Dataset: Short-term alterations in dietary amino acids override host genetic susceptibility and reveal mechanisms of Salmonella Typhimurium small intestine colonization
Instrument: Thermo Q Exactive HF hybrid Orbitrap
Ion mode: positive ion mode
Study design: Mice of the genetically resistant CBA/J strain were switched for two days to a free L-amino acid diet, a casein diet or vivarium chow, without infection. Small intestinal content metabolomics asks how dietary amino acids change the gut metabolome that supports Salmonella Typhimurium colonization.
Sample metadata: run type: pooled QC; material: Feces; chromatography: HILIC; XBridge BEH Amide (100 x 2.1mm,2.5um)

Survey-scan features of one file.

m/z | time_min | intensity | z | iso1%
104.107 | 4.13 | 1.0e7 | - | -
112.050 | 4.14 | 6.3e6 | - | -
231.170 | 4.15 | 5.8e6 | 1 | 12
140.071 | 4.16 | 3.8e6 | - | -
112.050 | 4.16 | 1.4e7 | - | -
140.071 | 4.18 | 3.9e6 | 1 | 8
228.098 | 4.19 | 4.0e6 | - | -
112.050 | 4.19 | 2.3e7 | - | -
112.050 | 4.22 | 2.4e7 | - | -
112.050 | 4.23 | 2.5e7 | - | -
228.098 | 4.23 | 4.3e6 | - | -
455.188 | 4.23 | 2.1e7 | - | -
228.098 | 4.24 | 4.4e6 | 1 | 10
137.046 | 4.24 | 3.7e6 | - | -
112.050 | 4.25 | 2.4e7 | 1 | 5
528.317 | 4.26 | 5.8e6 | 1 | 27
456.192 | 4.26 | 4.1e6 | 1 | 14
137.046 | 4.28 | 9.5e6 | - | -
104.107 | 4.28 | 4.6e6 | - | -
112.050 | 4.28 | 1.9e7 | - | -
141.034 | 4.29 | 4.1e6 | - | -
496.179 | 4.30 | 5.1e6 | 1 | 20
526.314 | 4.30 | 1.4e7 | 1 | 26
269.088 | 4.30 | 4.9e6 | - | -
137.046 | 4.32 | 1.3e7 | 1 | 5
141.034 | 4.32 | 4.7e6 | 1 | 6
160.133 | 4.36 | 1.4e7 | 1 | 9
328.136 | 4.37 | 4.3e6 | - | -
152.057 | 4.44 | 4.9e6 | - | -
229.155 | 4.45 | 1.2e7 | - | -
152.057 | 4.46 | 1.5e7 | 1 | 8
268.104 | 4.46 | 5.7e6 | - | -
152.057 | 4.48 | 3.3e7 | - | -
563.336 | 4.49 | 8.8e6 | 1 | 30
461.108 | 4.49 | 8.0e6 | 1 | 24
546.310 | 4.49 | 7.8e6 | 1 | 29
152.057 | 4.51 | 3.8e7 | 1 | 5
268.104 | 4.51 | 1.4e7 | 1 | 11
138.055 | 4.51 | 5.4e6 | - | -
431.097 | 4.51 | 3.3e7 | 1 | 23
